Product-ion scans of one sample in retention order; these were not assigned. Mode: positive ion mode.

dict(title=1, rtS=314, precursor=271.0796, peaks=[(165.0221,47.61),(172.0771,32.37),(195.0135,37.13),(227.0385,31.42),(233.0420,100.00),(241.0488,32.37),(248.0739,31.42),(252.0643,55.22),(257.0656,95.21),(260.0709,53.32)])

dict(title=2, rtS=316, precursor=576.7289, peaks=[(130.0668,16.69),(239.0246,7.02),(349.1462,19.81),(463.1583,7.18),(527.7361,7.33),(537.1515,8.58),(537.2123,53.81),(538.2151,9.67),(539.2177,7.18),(576.7294,100.00)])

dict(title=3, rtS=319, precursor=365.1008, peaks=[(151.1132,12.67),(173.9848,20.20),(213.0556,10.27),(224.0744,11.30),(233.1402,11.30),(321.9955,17.81),(332.7878,11.30),(335.0603,19.18),(355.9981,10.27),(365.1035,100.00)])

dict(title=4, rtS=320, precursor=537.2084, peaks=[(112.9550,9.11),(179.1056,10.10),(201.0548,8.13),(281.0771,8.87),(283.0963,10.35),(425.3780,9.11),(493.2307,10.10),(507.4893,10.35),(508.5059,8.62),(537.2133,100.00)])

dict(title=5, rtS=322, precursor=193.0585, peaks=[(109.0173,12.07),(135.0404,25.85),(143.0268,11.04),(155.0858,26.20),(170.0423,73.10),(174.9778,16.89),(179.0499,62.74),(182.0535,9.66),(184.0487,10.35),(193.0587,100.00)])

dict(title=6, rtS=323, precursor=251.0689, peaks=[(83.0505,0.71),(134.9389,0.76),(138.0893,0.57),(169.9948,1.09),(182.0887,0.60),(188.9795,0.76),(237.0246,0.71),(239.9380,0.68),(251.0687,100.00)])

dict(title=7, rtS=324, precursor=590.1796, peaks=[(185.0611,5.35),(266.0723,12.00),(275.0759,45.36),(276.0766,6.42),(321.0675,4.65),(371.1055,92.97),(372.1090,11.48),(380.1099,19.59),(476.1407,100.00),(477.1440,24.87)])

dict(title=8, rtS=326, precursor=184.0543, peaks=[(97.9678,5.57),(131.9762,5.84),(152.0304,20.92),(155.0833,5.30),(159.9675,7.75),(161.0356,80.03),(170.0422,100.00),(179.0464,50.15),(182.0495,7.61),(184.0527,5.98)])

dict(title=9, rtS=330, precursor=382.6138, peaks=[(211.0761,8.62),(229.0881,19.02),(257.0654,28.88),(266.0712,71.53),(275.0763,37.48),(303.0521,23.61),(362.1027,12.90),(371.1056,100.00),(372.1089,7.03),(380.1108,40.72)])

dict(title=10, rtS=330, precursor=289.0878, peaks=[(175.0392,8.51),(211.0779,5.03),(229.0853,18.02),(248.0618,5.26),(251.0681,8.86),(257.0674,32.91),(266.0720,88.72),(275.0767,100.00),(285.0468,4.61),(287.0872,4.39)])

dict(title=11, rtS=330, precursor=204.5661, peaks=[(135.1149,16.92),(157.0552,20.40),(160.0182,36.33),(164.0511,23.39),(169.0255,30.35),(170.0419,42.80),(171.0473,16.92),(184.0497,17.41),(192.0405,76.61),(193.0579,100.00)])

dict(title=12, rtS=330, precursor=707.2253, peaks=[(251.0688,100.00),(252.0711,14.53),(266.0722,6.86),(269.0789,28.66),(270.0830,4.59),(371.1055,8.18),(476.1396,23.11),(477.1470,4.52),(479.1477,23.67),(480.1518,6.51)])

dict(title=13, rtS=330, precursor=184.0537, peaks=[(142.0446,11.57),(152.0319,11.76),(161.0391,100.00),(164.0397,7.96),(170.0434,67.29),(172.0443,9.58),(173.0456,8.86),(179.0256,7.42),(179.0498,58.94),(182.0518,13.38)])

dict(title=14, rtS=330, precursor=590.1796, peaks=[(229.0862,18.49),(257.0656,18.20),(266.0695,46.92),(275.0780,22.41),(303.0554,25.27),(371.1071,50.83),(372.1111,19.70),(380.1077,33.84),(476.1440,100.00),(477.1432,20.90)])

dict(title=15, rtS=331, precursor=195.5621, peaks=[(142.0476,9.60),(152.0325,23.52),(161.0368,100.00),(170.0425,90.53),(171.0442,9.07),(179.0495,25.00),(182.0529,17.82),(184.0511,18.68),(191.0541,6.12),(193.0591,39.14)])

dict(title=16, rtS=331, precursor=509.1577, peaks=[(251.0685,34.20),(266.0687,7.24),(269.0804,17.31),(270.0785,5.77),(281.0785,100.00),(282.0762,14.69),(283.0934,5.25),(299.0874,35.57),(322.1115,4.62),(371.1036,8.81)])

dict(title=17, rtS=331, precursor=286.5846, peaks=[(123.0153,8.64),(155.0826,7.95),(187.0417,8.41),(213.0522,13.32),(229.0869,42.53),(256.9688,8.41),(257.0678,32.01),(266.0720,83.15),(273.0786,19.63),(275.0770,100.00)])

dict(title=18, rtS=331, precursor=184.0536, peaks=[(133.9849,22.22),(143.0316,14.33),(147.0427,14.33),(152.0301,39.77),(161.0374,76.32),(167.1097,9.65),(170.0424,100.00),(173.0523,9.65),(179.0470,36.84),(182.0526,19.59)])

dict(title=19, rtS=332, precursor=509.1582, peaks=[(251.0684,36.82),(257.0712,7.12),(269.0794,14.23),(281.0800,100.00),(282.0798,28.47),(283.0937,8.16),(298.8351,6.60),(299.0895,28.47),(440.0690,6.95),(491.1463,9.38)])

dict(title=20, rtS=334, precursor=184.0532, peaks=[(105.0693,12.40),(127.0986,12.40),(133.0432,12.81),(143.0316,13.20),(152.0341,16.39),(159.9707,36.79),(161.0398,30.40),(170.0421,100.00),(171.0416,12.40),(179.0472,20.40)])

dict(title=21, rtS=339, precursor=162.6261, peaks=[(102.9709,62.21),(111.0524,100.00),(119.0684,79.98),(133.0847,55.57),(139.0222,60.01),(147.0902,57.76),(150.1326,57.76),(156.0467,55.57),(158.9718,60.01),(158.9968,55.57)])

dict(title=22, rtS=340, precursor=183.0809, peaks=[(96.0465,4.80),(105.0351,16.80),(143.0284,6.80),(160.9599,5.60),(161.0378,29.59),(162.9724,6.40),(170.0427,30.59),(176.9892,13.60),(179.0488,18.20),(183.0794,100.00)])

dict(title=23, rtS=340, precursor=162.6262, peaks=[(81.0711,62.80),(116.9702,55.85),(117.0602,67.45),(119.0583,55.85),(120.0790,65.15),(131.0593,100.00),(139.9863,60.50),(141.1002,55.85),(148.1056,51.18),(161.0385,95.35)])

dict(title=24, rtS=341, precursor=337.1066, peaks=[(128.9999,6.17),(140.0083,5.81),(148.0738,9.80),(188.0746,5.63),(221.9367,6.71),(229.0900,6.53),(235.0798,6.17),(284.9884,5.99),(308.1439,8.35),(337.1049,100.00)])

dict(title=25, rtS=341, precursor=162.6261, peaks=[(84.9576,36.91),(134.9542,50.78),(135.0390,50.78),(135.1015,39.99),(139.9785,33.84),(141.1009,100.00),(147.0394,55.37),(147.0898,47.68),(150.1869,50.78),(161.0417,41.53)])

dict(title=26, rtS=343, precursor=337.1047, peaks=[(135.0845,89.40),(229.0830,100.00),(251.0283,63.85),(251.0784,80.88),(269.9807,70.24),(281.1609,78.72),(308.1461,63.85),(312.8676,65.98),(312.9286,97.91),(314.0626,63.85)])

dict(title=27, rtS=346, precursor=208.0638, peaks=[(84.9604,12.04),(144.0004,10.74),(152.0657,6.85),(153.0778,12.04),(176.0426,8.15),(179.8471,6.30),(184.9655,7.41),(185.0484,76.66),(194.0520,100.00),(208.0623,36.30)])

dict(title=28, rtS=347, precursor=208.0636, peaks=[(128.0623,8.93),(147.0257,12.34),(161.0168,8.61),(170.0236,29.86),(176.0404,17.53),(185.0476,100.00),(194.0508,82.96),(199.0639,13.31),(200.0490,15.59),(208.0618,77.93)])

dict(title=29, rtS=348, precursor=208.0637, peaks=[(160.9738,6.81),(169.0367,12.93),(170.0258,13.61),(176.0455,9.01),(184.9666,10.71),(185.0482,100.00),(194.0523,64.79),(197.0571,15.14),(199.0611,9.69),(208.0630,69.58)])

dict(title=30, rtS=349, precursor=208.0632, peaks=[(125.9879,23.11),(127.0189,10.83),(141.0363,10.83),(143.9980,28.15),(156.0231,12.27),(159.0090,10.83),(176.0396,19.86),(185.0466,100.00),(194.0513,100.00),(208.0661,64.26)])

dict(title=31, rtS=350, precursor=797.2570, peaks=[(281.0805,100.00),(282.0820,13.66),(299.0882,32.28),(539.1686,39.48),(540.1727,11.99)])

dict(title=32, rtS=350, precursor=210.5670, peaks=[(149.0603,22.60),(168.0841,20.90),(176.0424,38.99),(185.0469,73.44),(186.9657,28.81),(194.0523,28.81),(196.1138,28.25),(196.7682,37.84),(197.0566,60.45),(208.0637,100.00)])

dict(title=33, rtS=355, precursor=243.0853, peaks=[(116.0070,24.85),(147.0441,33.13),(175.0401,100.00),(184.0534,30.18),(187.0399,34.33),(189.0199,28.39),(189.0644,39.06),(203.0747,23.67),(212.0940,24.85),(227.0717,98.24)])

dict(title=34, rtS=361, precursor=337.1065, peaks=[(189.0512,8.12),(267.1202,6.49),(284.0482,9.05),(294.9195,7.42),(306.9085,6.49),(308.8974,12.30),(312.0019,6.49),(315.1011,12.76),(316.8649,7.42),(337.1066,100.00)])

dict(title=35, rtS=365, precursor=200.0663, peaks=[(159.0409,25.00),(167.0366,45.56),(168.0453,57.86),(176.0419,72.95),(176.9802,17.13),(177.0510,68.85),(177.9835,14.72),(185.0467,100.00),(186.0555,97.95),(194.0570,60.94)])

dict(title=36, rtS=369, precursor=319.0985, peaks=[(243.0637,11.66),(259.0970,47.00),(281.0804,40.50),(287.0821,25.24),(293.0410,6.97),(296.0797,54.93),(296.2794,8.65),(299.0843,16.22),(305.0876,100.00),(309.0888,7.57)])

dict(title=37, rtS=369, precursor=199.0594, peaks=[(167.0363,40.31),(174.9759,87.50),(175.9702,19.37),(176.0422,100.00),(176.9705,13.44),(185.0452,62.79),(192.9865,26.56),(194.0546,33.13),(195.0532,15.62),(197.0547,27.49)])

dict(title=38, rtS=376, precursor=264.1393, peaks=[(131.0516,100.00),(132.0565,18.80),(134.0486,9.12),(134.0950,27.34),(149.0087,10.25),(195.0697,8.26),(239.0064,7.98),(244.9099,7.98),(252.9325,11.11),(264.1395,66.94)])

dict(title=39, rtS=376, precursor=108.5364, peaks=[(87.0033,62.16),(90.9482,45.95),(105.0153,100.00),(105.0314,86.45)])

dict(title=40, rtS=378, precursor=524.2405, peaks=[(267.0992,56.54),(268.1022,8.41),(280.1312,100.00),(281.0810,13.48),(281.1343,17.52),(507.4956,8.35),(521.2271,7.97)])

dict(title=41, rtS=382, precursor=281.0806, peaks=[(90.9820,70.84),(95.0108,52.09),(109.0982,52.09),(126.0647,79.16),(135.1162,50.00),(198.2335,50.00),(199.9276,100.00),(248.9422,64.60),(263.2360,64.60),(279.1953,52.09)])

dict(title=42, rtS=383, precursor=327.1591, peaks=[(129.0653,7.38),(165.0721,8.14),(217.0577,8.40),(239.0683,8.27),(259.0998,7.38),(270.0779,11.71),(271.0994,9.67),(285.1168,9.92),(304.0685,7.51),(327.1570,100.00)])

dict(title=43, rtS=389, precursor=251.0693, peaks=[(151.9860,9.83),(154.0678,17.52),(166.0629,10.68),(201.9437,10.25),(206.1093,13.24),(209.9134,13.24),(220.9978,12.82),(232.9320,14.53),(234.1293,21.79),(251.0714,100.00)])

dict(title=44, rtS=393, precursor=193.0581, peaks=[(139.0422,17.18),(154.0580,16.16),(161.0374,42.43),(162.0424,16.16),(169.0480,17.18),(170.0445,100.00),(179.0502,16.16),(190.0737,20.20),(191.0565,17.18),(193.0583,36.35)])

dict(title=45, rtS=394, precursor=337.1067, peaks=[(125.0271,10.32),(199.1563,11.29),(215.0167,13.87),(242.0603,11.61),(268.0758,9.68),(308.9051,23.55),(315.0045,9.68),(321.1020,10.00),(325.3939,10.32),(337.1025,100.00)])

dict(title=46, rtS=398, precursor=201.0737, peaks=[(159.0229,29.29),(169.0579,21.01),(176.9861,55.40),(178.0352,23.56),(178.0598,100.00),(186.0943,47.76),(187.0633,86.59),(194.9906,22.92),(199.0676,24.19),(201.0754,28.65)])

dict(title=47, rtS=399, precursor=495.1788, peaks=[(184.0758,20.58),(245.1220,18.25),(251.0687,100.00),(267.0990,84.08),(268.0992,12.87),(269.0834,17.77),(283.0889,17.08),(285.1098,29.93),(379.1234,12.05),(493.1735,11.58)])

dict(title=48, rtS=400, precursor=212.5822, peaks=[(142.0807,16.44),(146.0341,15.06),(158.0282,15.06),(167.9517,15.06),(178.0585,41.09),(179.0440,15.98),(179.1584,16.44),(185.0440,15.06),(187.0759,26.03),(200.0548,100.00)])

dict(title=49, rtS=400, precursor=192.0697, peaks=[(140.0360,7.89),(148.0441,9.81),(151.0448,10.00),(162.0371,10.58),(178.0583,100.00),(179.0595,8.84),(187.0622,67.29),(189.0610,7.12),(190.0708,32.89),(192.0704,10.19)])

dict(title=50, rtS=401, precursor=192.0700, peaks=[(149.0329,20.15),(157.0280,21.64),(158.0241,21.64),(169.0551,36.57),(178.0577,100.00),(178.2060,20.90),(181.0616,43.29),(185.0193,34.33),(187.0633,81.35),(189.7875,29.86)])

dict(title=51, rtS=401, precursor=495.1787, peaks=[(251.0684,100.00),(265.0826,10.09),(266.0728,9.50),(267.1014,76.76),(268.0940,10.68),(269.0791,20.91),(285.1104,27.64),(308.1306,10.68),(387.1336,14.18),(493.1604,44.58)])

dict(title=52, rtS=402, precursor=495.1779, peaks=[(245.1196,12.13),(251.0673,52.64),(265.0822,40.11),(267.1008,100.00),(268.1042,15.45),(269.0777,20.74),(283.0932,13.31),(475.0330,10.37),(493.1042,13.89),(493.1616,92.97)])

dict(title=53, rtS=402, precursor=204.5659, peaks=[(105.0366,26.20),(149.1355,23.80),(178.0533,71.44),(179.0524,38.09),(180.9343,20.84),(181.2298,25.00),(184.0424,20.84),(187.0634,100.00),(190.0650,33.94),(201.0737,62.50)])

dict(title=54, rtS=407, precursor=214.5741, peaks=[(84.9603,17.33),(144.0001,16.66),(161.0370,37.01),(170.0391,27.34),(175.0358,12.34),(189.0742,11.33),(194.0627,33.01),(203.0639,81.01),(211.0128,13.67),(212.0710,100.00)])

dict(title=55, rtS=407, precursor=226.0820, peaks=[(159.0462,35.79),(167.1292,18.81),(175.0415,100.00),(184.0938,15.60),(195.0759,15.60),(201.0576,32.57),(203.0675,35.79),(212.0696,51.37),(213.0599,32.57),(215.0727,28.44)])

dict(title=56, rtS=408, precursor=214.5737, peaks=[(161.0345,33.15),(170.0417,35.84),(179.0467,33.69),(180.0500,21.39),(191.0453,28.34),(193.0577,78.08),(203.0662,100.00),(203.1613,23.00),(211.0749,17.65),(212.0736,55.62)])

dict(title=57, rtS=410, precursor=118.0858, peaks=[(96.9903,4.14),(118.0855,100.00)])

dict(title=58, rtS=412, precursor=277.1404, peaks=[(97.0250,7.60),(131.0035,11.81),(132.0124,6.79),(149.0111,16.02),(156.0384,38.35),(158.0366,8.58),(229.9989,13.59),(266.0746,10.03),(275.0808,6.96),(277.1367,100.00)])

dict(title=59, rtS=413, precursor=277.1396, peaks=[(97.0294,24.72),(131.0081,19.10),(156.0395,39.89),(203.0197,15.17),(206.9735,14.33),(234.9496,25.56),(248.0041,15.17),(253.0201,19.67),(275.0695,16.02),(277.1376,100.00)])

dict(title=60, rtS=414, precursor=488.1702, peaks=[(216.0699,4.45),(244.0608,54.69),(245.0636,8.73),(272.0563,99.80),(273.0596,17.87),(274.0674,5.88),(446.8736,5.22),(470.1586,8.79),(488.1716,100.00)])

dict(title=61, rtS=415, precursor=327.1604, peaks=[(211.0754,10.34),(213.0534,9.02),(239.0706,10.34),(241.0468,14.28),(243.0706,9.21),(255.0635,14.84),(285.1165,13.16),(297.1102,15.42),(325.1234,25.00),(327.1568,100.00)])

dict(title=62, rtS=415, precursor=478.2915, peaks=[(157.0200,11.07),(251.0695,100.00),(269.0823,28.03),(275.0801,12.46),(337.2753,63.33),(338.2736,16.96),(365.3538,13.84),(396.0482,11.42),(410.9529,15.22),(429.1828,11.77)])

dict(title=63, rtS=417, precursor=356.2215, peaks=[(84.9625,7.39),(135.0443,73.34),(194.0832,14.77),(195.0546,7.75),(233.0772,8.65),(250.7707,8.11),(349.0611,18.92),(354.1024,12.07),(354.1377,30.64),(356.2261,100.00)])

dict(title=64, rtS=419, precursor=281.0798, peaks=[(95.0754,21.98),(109.0976,28.37),(184.0756,100.00),(217.1236,22.69),(220.9349,33.33),(224.1100,27.66),(242.1774,22.69),(259.1000,21.98),(267.9418,26.25),(281.0766,98.58)])

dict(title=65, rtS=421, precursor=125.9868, peaks=[(84.9592,100.00)])

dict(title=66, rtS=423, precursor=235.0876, peaks=[(152.0133,12.84),(166.0315,16.55),(175.0351,100.00),(184.0415,22.97),(196.0495,11.49),(203.0666,53.03),(210.0666,13.85),(212.0713,14.53),(226.0875,18.58),(235.0875,55.08)])

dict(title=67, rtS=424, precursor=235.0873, peaks=[(93.0659,14.37),(156.0446,11.44),(166.0279,17.59),(175.0364,39.89),(179.0589,11.73),(182.0721,11.15),(184.0386,100.00),(203.0676,33.42),(226.0917,12.90),(235.0865,43.41)])

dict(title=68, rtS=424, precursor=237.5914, peaks=[(155.0104,13.37),(175.0353,100.00),(181.2008,13.64),(184.0405,44.12),(185.0536,16.85),(193.0435,13.37),(194.0581,18.71),(203.0678,28.88),(215.0696,20.32),(235.0859,83.94)])

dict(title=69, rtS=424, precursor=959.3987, peaks=[(257.0817,6.89),(335.1268,100.00),(336.1321,33.20),(353.1368,31.64),(633.6390,6.19),(647.2086,7.31),(647.2653,59.38),(648.2692,24.48),(649.2640,14.21),(742.1933,5.91)])

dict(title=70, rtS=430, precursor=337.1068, peaks=[(124.0346,7.48),(139.1152,8.73),(195.0499,6.98),(217.1604,6.73),(228.0404,10.97),(272.8907,8.48),(291.3222,11.22),(312.9407,9.23),(321.2182,7.98),(337.1111,100.00)])

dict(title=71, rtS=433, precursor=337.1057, peaks=[(225.1194,12.46),(229.0888,15.87),(256.0643,16.15),(282.0714,27.20),(284.0957,17.29),(293.0125,10.48),(297.1645,9.06),(310.1120,25.78),(312.9272,13.60),(337.1049,100.00)])

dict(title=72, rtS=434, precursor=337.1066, peaks=[(154.0833,8.15),(185.1341,8.37),(191.1529,8.58),(195.0597,9.01),(220.0558,10.30),(276.1626,8.37),(280.0985,8.15),(287.0664,8.37),(310.1027,15.45),(337.1023,100.00)])

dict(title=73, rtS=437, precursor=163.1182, peaks=[(106.0636,2.92),(121.0874,12.25),(134.0998,3.39),(135.0860,2.92),(141.0883,12.14),(148.0799,4.29),(148.0948,6.15),(149.1207,29.32),(150.1219,4.67),(163.1189,100.00)])

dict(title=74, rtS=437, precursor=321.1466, peaks=[(111.1216,16.19),(237.1085,12.87),(251.0878,12.45),(260.9039,23.24),(281.0745,23.66),(281.1643,91.70),(296.0754,15.77),(314.9329,14.94),(318.7329,19.92),(321.1444,100.00)])

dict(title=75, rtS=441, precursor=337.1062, peaks=[(237.0670,8.91),(240.8899,9.59),(274.1196,9.36),(301.6697,9.81),(314.1717,8.22),(314.6849,31.05),(315.1498,7.53),(315.1877,8.67),(329.2562,8.22),(337.1050,100.00)])

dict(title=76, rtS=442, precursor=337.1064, peaks=[(147.1284,9.00),(163.0243,9.81),(216.1026,7.57),(305.6765,7.57),(316.1158,7.77),(318.9107,7.36),(325.6868,13.29),(333.0888,11.86),(335.1953,16.97),(337.1078,100.00)])

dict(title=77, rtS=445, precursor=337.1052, peaks=[(84.0898,15.78),(159.0485,15.78),(177.0504,19.84),(183.1173,12.55),(201.0622,13.35),(282.0857,16.20),(286.1389,12.95),(314.6830,26.71),(332.8780,14.98),(337.1066,100.00)])

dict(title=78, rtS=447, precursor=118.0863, peaks=[(105.5368,11.83),(118.0860,100.00)])

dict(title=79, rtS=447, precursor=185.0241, peaks=[(133.0445,66.41),(133.9753,24.00),(138.0318,25.61),(141.0382,24.00),(161.0374,90.38),(170.0426,100.00),(172.9616,27.20),(179.0393,35.21),(179.9733,28.81),(181.9520,28.81)])

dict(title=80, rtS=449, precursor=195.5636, peaks=[(152.0354,15.28),(161.0359,43.07),(164.0517,12.15),(170.0413,100.00),(173.0489,19.09),(174.9600,12.50),(179.0457,17.02),(182.0523,46.53),(191.0504,14.59),(193.0592,95.12)])

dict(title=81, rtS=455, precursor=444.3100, peaks=[(101.0962,6.84),(143.0098,6.44),(162.9121,6.44),(199.0724,19.71),(297.9444,6.44),(312.0683,7.65),(360.3739,6.84),(399.2521,100.00),(400.2548,25.34),(419.1739,11.07)])

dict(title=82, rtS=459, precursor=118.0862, peaks=[(76.9255,4.05),(95.0355,8.78),(118.0882,100.00)])

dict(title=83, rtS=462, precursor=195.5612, peaks=[(132.0397,9.11),(161.0370,55.22),(170.0423,100.00),(172.0251,10.72),(174.9738,19.84),(179.0484,53.37),(182.0547,11.53),(184.0539,16.36),(184.2095,9.65),(193.0595,60.30)])

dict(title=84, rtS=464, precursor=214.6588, peaks=[(122.0993,24.82),(140.0963,22.69),(157.0853,28.37),(162.0083,31.20),(170.0421,95.02),(193.0555,49.63),(193.1281,100.00),(194.9520,22.69),(200.1405,21.98),(213.1076,26.95)])

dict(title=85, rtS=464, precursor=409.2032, peaks=[(153.0192,61.77),(215.1089,37.84),(229.0847,19.30),(273.0774,18.53),(285.0725,28.17),(335.1311,30.49),(353.1332,92.29),(388.8987,26.25),(403.4412,18.15),(409.1989,100.00)])

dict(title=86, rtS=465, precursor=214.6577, peaks=[(94.0682,62.52),(149.0143,50.00),(152.0324,80.37),(154.0827,51.79),(170.0365,58.95),(179.1144,51.79),(182.0456,66.05),(185.0634,89.26),(191.0005,100.00),(213.0624,55.37)])

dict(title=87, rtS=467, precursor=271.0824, peaks=[(182.0626,6.81),(201.0595,7.30),(203.0233,8.27),(237.1867,7.30),(247.1109,9.74),(252.0559,7.06),(255.9980,9.00),(261.8888,6.81),(262.0768,13.38),(271.0815,100.00)])

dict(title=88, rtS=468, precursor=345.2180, peaks=[(111.1144,7.86),(120.9652,11.66),(123.0435,19.76),(152.0583,8.33),(155.0886,7.62),(233.0982,17.38),(262.0850,12.38),(333.8899,7.62),(343.2082,7.14),(345.2203,100.00)])

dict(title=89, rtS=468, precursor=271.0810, peaks=[(154.0336,9.25),(184.0498,10.41),(187.0403,9.25),(189.0434,8.96),(191.0372,9.54),(205.9598,8.38),(211.0726,10.98),(250.9642,9.25),(262.0794,36.13),(271.0810,100.00)])

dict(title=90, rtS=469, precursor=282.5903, peaks=[(209.0579,10.90),(229.0784,9.97),(260.9625,9.34),(262.8113,12.15),(264.0737,9.03),(265.0602,8.72),(270.1343,9.66),(271.0841,100.00),(280.0865,64.50),(281.0727,21.80)])

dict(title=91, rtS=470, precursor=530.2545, peaks=[(189.0565,28.78),(190.0560,8.88),(203.0720,21.50),(255.1086,8.70),(269.1161,11.01),(301.1039,14.21),(301.1544,8.88),(339.2948,8.88),(485.1977,100.00),(486.1982,17.41)])

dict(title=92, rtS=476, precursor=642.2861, peaks=[(437.1736,3.04),(465.1858,3.14),(493.2007,2.89),(528.2146,18.49),(529.2262,12.05),(530.2309,5.51),(541.2374,3.45),(542.2354,4.22),(543.2336,6.34),(642.2869,100.00)])

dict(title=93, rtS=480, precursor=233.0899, peaks=[(97.9659,11.31),(172.0192,11.31),(209.0494,11.31),(210.0737,100.00),(219.0568,23.33),(219.0806,56.20),(221.0641,11.31),(222.0835,20.50),(231.0898,34.99),(233.0896,27.91)])

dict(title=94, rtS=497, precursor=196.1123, peaks=[(79.9621,16.58),(129.0282,16.58),(161.0357,98.97),(170.0423,100.00),(173.1192,17.61),(174.9718,90.67),(175.1566,16.58),(179.0486,55.42),(190.9695,18.65),(193.0589,55.96)])

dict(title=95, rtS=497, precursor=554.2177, peaks=[(270.0377,3.02),(282.0763,4.65),(296.0963,3.30),(310.0689,4.00),(310.1081,11.06),(338.1045,11.11),(339.1080,3.81),(536.2040,4.42),(537.2212,3.44),(554.2182,100.00)])

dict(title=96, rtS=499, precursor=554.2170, peaks=[(309.0560,5.74),(310.1088,17.05),(327.1598,8.84),(327.1868,6.35),(338.0999,6.05),(435.8000,5.74),(487.1610,6.05),(496.8097,5.89),(536.2150,6.98),(554.2207,100.00)])

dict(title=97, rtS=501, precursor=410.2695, peaks=[(121.0267,10.13),(164.0698,14.17),(180.0665,33.03),(181.0680,9.03),(248.1275,7.48),(314.8557,5.45),(331.2227,7.48),(335.1877,5.76),(372.1744,5.61),(410.2708,100.00)])

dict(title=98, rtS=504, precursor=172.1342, peaks=[(108.9465,14.47),(109.0910,17.02),(109.1059,39.99),(145.0595,15.32),(150.0167,17.44),(152.0158,14.47),(155.1083,47.24),(156.1137,20.85),(161.0324,17.87),(172.1364,100.00)])

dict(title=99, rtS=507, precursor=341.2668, peaks=[(90.9767,6.06),(119.0884,7.14),(158.9264,6.06),(247.2362,5.84),(254.2694,6.71),(281.0818,10.39),(301.0084,7.79),(310.9278,8.23),(317.1865,9.95),(341.2669,100.00)])

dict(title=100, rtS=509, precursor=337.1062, peaks=[(123.1186,10.42),(229.0900,17.02),(241.2677,10.42),(243.0686,11.11),(276.1267,9.03),(278.9537,13.20),(308.9041,19.09),(315.1022,9.38),(326.9643,9.72),(337.1072,100.00)])

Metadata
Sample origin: Citrus sinensis
Acquired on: maXis 4G
Study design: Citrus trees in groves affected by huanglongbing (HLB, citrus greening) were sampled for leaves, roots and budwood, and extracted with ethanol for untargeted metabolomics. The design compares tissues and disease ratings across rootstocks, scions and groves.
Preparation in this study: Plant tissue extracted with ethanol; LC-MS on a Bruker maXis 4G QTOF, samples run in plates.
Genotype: rootstock: Swingle
Hlb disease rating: 1
Strain: Hamlin
Material: Budwood
Dataset: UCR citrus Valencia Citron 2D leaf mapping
